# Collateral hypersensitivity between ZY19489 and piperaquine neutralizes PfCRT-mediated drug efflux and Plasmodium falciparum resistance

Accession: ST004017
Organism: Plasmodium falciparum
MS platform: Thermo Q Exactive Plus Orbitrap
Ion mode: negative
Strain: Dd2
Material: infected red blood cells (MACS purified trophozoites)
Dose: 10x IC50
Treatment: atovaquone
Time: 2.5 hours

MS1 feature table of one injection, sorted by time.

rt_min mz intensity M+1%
15.15 286.239 6.1e5 16
15.15 129.056 3.3e5 8
15.15 218.031 2.5e5 -
15.15 187.061 1.8e5 -
15.15 457.245 1.4e5 21
15.15 175.061 8.2e4 -
15.15 183.103 7.9e4 -
15.16 247.117 5.5e5 -
15.16 202.113 4.1e5 9
15.16 264.131 3.2e5 -
15.16 275.109 1.6e5 -
15.16 248.116 1.6e5 -
15.16 287.129 1.1e5 -
15.16 392.266 9.2e4 -
15.16 292.123 7.1e4 -
15.17 246.120 2.4e5 -
15.17 333.192 1.4e5 -
15.17 196.098 8.0e4 -
15.18 265.127 6.7e5 9
15.18 319.213 6.2e5 17
15.18 272.117 5.5e5 8
15.18 241.106 3.9e5 11
15.18 358.224 1.9e5 22
15.18 271.121 1.6e5 -
15.18 357.049 1.3e5 -
15.18 316.124 1.2e5 -
15.18 207.101 8.7e4 -
15.18 317.197 8.6e4 -
15.18 157.101 8.3e4 -
15.19 326.202 1.9e5 -
15.19 286.133 9.7e4 -
15.19 293.119 9.6e4 -
15.19 341.195 7.0e4 -
15.20 249.112 3.2e5 -
15.20 317.120 1.2e5 -
15.20 185.099 1.1e5 -
15.20 217.125 1.1e5 -
15.20 402.250 6.5e4 -
15.21 263.112 3.0e5 -
15.21 167.071 2.6e5 -
15.21 239.090 1.9e5 -
15.21 139.077 1.8e5 -
15.21 315.182 1.5e5 -
15.21 260.100 1.4e5 -
15.21 113.097 1.1e5 -
15.21 245.120 8.5e4 -
15.21 226.072 8.5e4 -
15.21 272.151 7.1e4 -
15.21 195.030 6.7e4 -
15.21 159.124 6.6e4 -
15.22 384.240 2.4e5 23
15.22 262.115 1.4e5 -
15.23 219.087 2.4e5 -
15.23 214.145 2.2e5 -
15.23 242.213 8.3e4 -
15.24 261.096 3.0e5 10
15.24 224.129 2.7e5 12
15.24 258.135 2.4e5 -
15.24 264.137 2.3e5 -
15.24 386.255 2.1e5 20
15.24 401.339 1.2e5 -
15.25 266.134 7.6e4 -
15.26 496.027 9.5e4 -
15.26 316.213 8.8e4 -
15.28 121.030 5.9e5 -
15.28 198.114 3.8e5 13
15.28 242.140 2.7e5 -
15.28 345.276 2.3e5 18
15.28 302.052 2.3e5 14
15.28 212.129 1.3e5 -
15.28 284.223 1.2e5 -
15.28 180.103 1.1e5 -
15.28 342.045 8.3e4 -
15.28 244.119 7.4e4 -
15.28 274.130 6.7e4 -
15.29 143.108 4.5e5 10
15.29 186.077 4.3e5 10
15.29 294.170 1.5e5 -
15.29 188.101 1.3e5 -
15.29 169.062 1.2e5 -
15.29 275.170 1.0e5 -
15.30 203.093 2.0e5 -
15.30 357.142 7.2e4 -
15.32 191.093 3.2e5 -
15.32 453.214 1.1e5 -
15.32 204.124 8.1e4 -
15.32 286.130 7.9e4 -
15.32 154.051 7.4e4 -
15.33 457.245 5.3e5 24
15.33 455.229 3.2e5 24
15.33 481.085 2.6e5 -
15.33 323.131 2.1e5 15
15.33 395.111 8.0e4 -
15.33 178.018 7.8e4 -
15.34 385.187 2.4e5 24
15.34 123.623 2.2e5 -
15.34 212.093 1.6e5 -
15.34 495.081 1.3e5 -
15.34 360.130 1.2e5 -
15.34 439.159 9.7e4 -
15.34 480.088 6.8e4 -
15.35 299.234 7.7e4 -
15.35 344.136 7.4e4 -
15.35 443.229 5.3e5 23
15.35 197.082 1.5e5 -
15.35 374.255 1.4e5 25
15.35 230.140 9.8e4 -
15.35 174.988 7.9e4 -
15.35 305.197 7.6e4 -
15.35 450.083 6.8e4 -
15.36 170.119 3.8e5 -
15.36 251.112 3.2e5 -
15.36 189.094 2.4e5 -
15.36 250.115 1.5e5 -
15.36 191.090 1.4e5 -
15.36 227.090 1.3e5 -
15.36 235.097 1.1e5 -
15.36 130.944 1.0e5 -
15.36 152.072 9.6e4 -
15.36 258.101 8.7e4 -
15.36 214.109 7.3e4 -
15.36 357.106 7.2e4 -
15.37 442.209 5.5e5 22
15.37 153.016 3.9e5 -
15.37 152.019 2.9e5 -
15.37 166.087 1.5e5 -
15.37 259.097 1.0e5 -
15.37 133.009 9.0e4 -
15.37 258.208 8.5e4 -
15.37 290.198 7.3e4 -
15.38 186.114 4.0e5 11
15.38 215.093 2.1e5 -
15.38 226.070 1.7e5 -
15.38 116.072 8.7e4 -
15.38 243.124 7.2e4 -
15.39 342.013 7.4e4 -
15.40 181.124 1.3e5 -
15.40 184.134 9.8e4 -
15.44 188.093 2.3e5 -
15.44 261.135 1.4e5 -
15.45 219.087 1.7e5 -
15.46 168.103 3.6e5 11
15.46 230.103 1.2e5 -
15.48 304.553 1.4e5 22
15.48 151.023 1.1e5 -
15.49 127.001 8.2e4 -
15.50 217.072 6.6e5 9
15.50 227.129 4.8e5 13
15.50 171.086 3.2e5 -
15.50 219.088 1.8e5 -
15.50 142.087 1.4e5 -
15.51 399.323 1.4e5 25
15.51 503.960 1.4e5 -
15.51 328.250 9.4e4 -
15.51 281.122 9.3e4 -
15.51 276.107 7.7e4 -
15.52 359.125 9.7e4 -
15.53 657.942 1.0e5 -
15.54 465.983 3.8e5 10
15.55 579.028 1.7e5 17
15.56 457.245 8.1e4 25
15.57 333.112 2.8e5 16
15.57 481.085 1.5e5 19
15.58 627.123 2.8e5 21
15.58 603.262 8.9e4 31
15.59 343.140 6.4e5 17
15.59 323.131 1.2e5 15
15.59 495.081 8.5e4 19
15.60 300.218 1.1e5 18
15.61 543.966 1.5e5 12
15.62 697.949 7.6e4 13
15.65 264.943 7.2e4 -
15.66 303.193 3.0e5 16
15.66 286.166 2.7e5 16
15.66 388.945 7.2e4 -
15.67 787.944 7.0e4 19
15.68 402.995 7.8e4 -
15.69 748.922 6.0e5 13
15.69 462.899 1.4e5 -
15.69 306.192 8.3e4 16
15.70 552.893 3.4e5 8
15.70 362.920 1.8e5 -
15.70 658.926 1.7e5 15
15.70 706.876 8.0e4 13
15.70 770.904 6.5e4 17
15.71 504.944 2.1e5 10
15.73 350.180 9.8e4 13
15.76 400.945 4.3e5 7
15.76 284.145 9.0e4 14
15.76 272.168 7.6e4 19
15.77 771.949 3.4e5 14
15.77 282.148 2.5e5 -
15.77 784.151 7.1e4 34
15.78 744.085 2.0e5 27
15.79 547.733 1.0e5 57
15.80 357.276 9.7e4 24
15.80 314.234 7.5e4 19
15.81 646.882 8.4e4 13
15.81 274.130 6.8e4 15
15.81 513.973 6.8e4 18
15.81 525.462 6.6e4 40
15.82 603.957 4.2e5 13
15.82 524.961 2.6e5 10
15.82 778.460 9.8e4 47
15.83 506.981 1.2e5 -
15.83 621.930 6.8e4 15
15.83 418.245 6.6e4 28
15.84 620.427 1.3e5 13
15.84 508.995 9.4e4 17
15.85 734.865 3.1e5 14
15.85 366.929 1.2e5 -
15.86 703.935 1.3e5 -
15.88 313.130 1.6e5 16
15.89 300.255 2.0e5 19
15.89 293.140 9.2e4 17
15.90 373.151 1.5e5 19
15.90 411.396 1.1e5 -
15.97 392.264 2.6e5 16
15.97 391.268 1.2e5 15
16.02 415.355 2.5e5 24
16.04 361.272 4.3e5 21
16.04 347.256 1.3e5 18
16.05 343.261 8.5e4 20
16.05 275.070 6.9e4 16
16.09 256.229 2.9e5 16
16.18 343.141 1.9e5 17
16.22 652.212 1.1e5 30
16.23 272.115 2.6e5 13
16.29 371.060 3.7e5 21
16.29 260.187 1.1e5 14
16.29 340.261 7.3e4 20
16.33 399.323 2.4e5 23
16.33 270.208 2.3e5 16
16.33 272.151 9.5e4 15
16.34 356.209 1.5e5 20
16.34 385.308 1.4e5 23
16.34 300.218 1.1e5 -
16.36 270.135 1.5e5 14
16.37 254.213 1.3e5 15
16.37 268.229 1.1e5 18
16.38 262.038 3.9e5 -
16.38 261.042 2.5e5 -
16.39 364.214 1.7e5 21
16.39 293.080 1.4e5 19
16.39 382.224 7.0e4 19
16.39 378.229 6.6e4 21
16.40 302.198 2.1e5 -
16.40 260.046 8.1e4 -
16.41 263.035 2.6e5 -
16.41 298.239 1.3e5 19
16.41 306.046 9.0e4 -
16.41 305.049 7.4e4 -
16.44 260.151 7.6e4 13
16.45 256.120 8.2e4 -
16.45 292.139 7.4e4 -
16.46 316.141 1.3e5 14
16.46 284.224 1.2e5 18
16.47 397.308 1.7e5 24
16.51 415.319 1.1e5 25
16.51 273.182 8.4e4 14
16.52 250.182 9.9e4 16
16.53 594.006 7.0e4 16
16.54 285.255 9.7e4 17
16.56 358.224 1.1e5 22
16.57 515.407 7.0e4 34
16.60 273.113 4.8e5 8
16.60 327.199 3.0e5 17
16.60 341.195 1.1e5 20
16.60 316.124 1.0e5 -
16.60 317.120 1.0e5 8
16.60 333.192 9.7e4 17
16.60 357.049 9.3e4 10
16.60 271.121 9.3e4 -
16.60 432.261 8.5e4 24
16.60 326.203 7.0e4 13
16.61 265.127 4.5e5 8
16.61 272.117 3.5e5 8
16.61 535.085 2.5e5 39
16.61 264.131 2.1e5 8
16.61 388.271 1.9e5 24
16.61 287.129 8.6e4 -
16.62 517.423 1.9e5 31
16.62 446.350 8.1e4 25
16.64 296.187 2.9e5 17
16.68 261.135 1.4e5 13
16.68 392.265 1.4e5 15
16.69 290.198 6.9e4 15
16.70 256.156 1.7e5 16
16.70 395.292 6.9e4 26
16.72 300.218 1.1e5 -
16.73 282.148 2.1e5 13
16.73 360.182 1.9e5 13
16.73 359.186 1.4e5 11
16.73 292.177 7.8e4 16
16.73 350.219 7.0e4 19
16.75 272.168 8.8e4 18
16.75 387.287 8.4e4 21
16.78 300.182 8.2e4 -
16.80 264.245 7.1e4 17
16.81 287.198 3.6e5 16
16.85 268.229 1.8e5 17
16.86 357.313 5.2e5 24
16.89 808.120 8.7e4 28
16.90 259.167 3.9e5 13
16.90 359.126 1.3e5 21
16.93 328.250 6.7e4 -
16.95 279.107 6.8e4 -
17.01 413.339 1.1e5 25
17.01 459.309 8.3e4 23
17.02 317.158 3.7e5 10
17.02 294.133 1.5e5 14
17.06 634.322 3.4e5 31
17.09 302.198 3.4e5 17
17.09 326.198 1.7e5 19
17.13 285.255 2.2e5 18
17.16 345.276 1.7e5 -
17.17 355.261 4.1e5 22
17.18 258.135 1.6e5 12
17.23 254.140 4.0e5 14
17.23 268.119 2.5e5 15
17.23 358.224 1.4e5 20
17.24 392.264 1.9e5 16
17.24 391.268 9.8e4 17
17.25 401.339 1.0e5 22
17.26 404.287 8.7e4 -
17.30 434.272 8.0e4 17
17.30 382.258 7.9e4 19
17.31 268.192 1.2e5 15
17.31 503.388 8.5e4 27
17.31 250.182 8.5e4 18
17.32 459.381 8.7e4 31
17.34 317.245 2.5e5 18
17.34 333.151 7.0e4 -
17.36 324.255 2.5e5 20
17.36 529.423 1.7e5 29
17.36 303.193 9.5e4 14
17.39 342.229 3.2e5 21
17.39 282.208 1.9e5 18
17.39 403.282 1.3e5 -
17.39 361.181 6.9e4 -
17.40 274.166 6.5e5 15
17.40 264.138 1.8e5 12
17.41 310.239 6.5e5 19
17.41 388.271 9.3e4 -
17.41 362.178 9.0e4 12
17.42 499.413 1.9e5 29
17.43 429.370 1.4e5 26
17.44 352.248 7.6e4 21
17.45 332.262 2.1e5 16
17.45 351.266 1.2e5 23
17.45 259.119 6.6e4 -
17.46 376.269 1.8e5 16
17.46 261.135 1.8e5 -
17.46 375.273 8.6e4 18
17.49 390.249 6.7e4 17
17.51 264.034 8.6e4 -
17.52 892.408 1.8e5 44
17.52 445.700 8.5e4 56
17.53 256.120 2.7e5 12
17.54 252.125 1.7e5 14
17.54 258.171 1.6e5 15
17.54 483.418 8.7e4 35
17.55 316.141 1.2e5 18
17.55 357.240 1.1e5 20
17.55 254.104 7.4e4 -
17.58 278.177 3.8e5 16
17.59 334.186 1.3e5 9
17.61 271.240 1.7e5 17
17.61 331.261 1.1e5 -
17.62 270.135 4.0e5 14
17.63 397.308 2.0e5 26
17.64 258.135 4.1e5 14
17.64 375.279 1.7e5 24
17.65 385.308 2.7e5 24
17.65 339.302 2.3e5 21
17.66 359.256 2.0e5 -
17.66 274.130 1.2e5 11
17.68 332.209 1.1e5 17
17.68 286.203 6.5e4 -
17.69 250.182 3.7e5 15
17.69 288.146 2.7e5 13
17.69 321.183 9.9e4 20
17.69 277.193 8.7e4 15
17.70 293.140 2.7e5 18
17.70 338.198 2.3e5 18
17.70 269.188 1.2e5 16
17.70 379.297 1.2e5 22
17.70 289.128 1.1e5 -
17.74 273.171 7.3e4 -
17.75 318.154 4.5e5 12
17.75 317.158 2.0e5 9
17.75 529.014 1.9e5 23
17.76 439.282 2.3e5 24
17.76 294.133 9.2e4 -
17.76 333.153 8.3e4 -
17.77 334.150 1.7e5 10
17.77 455.277 1.1e5 26
17.77 422.303 8.0e4 22
17.79 253.156 1.0e5 12
17.79 307.240 7.3e4 19
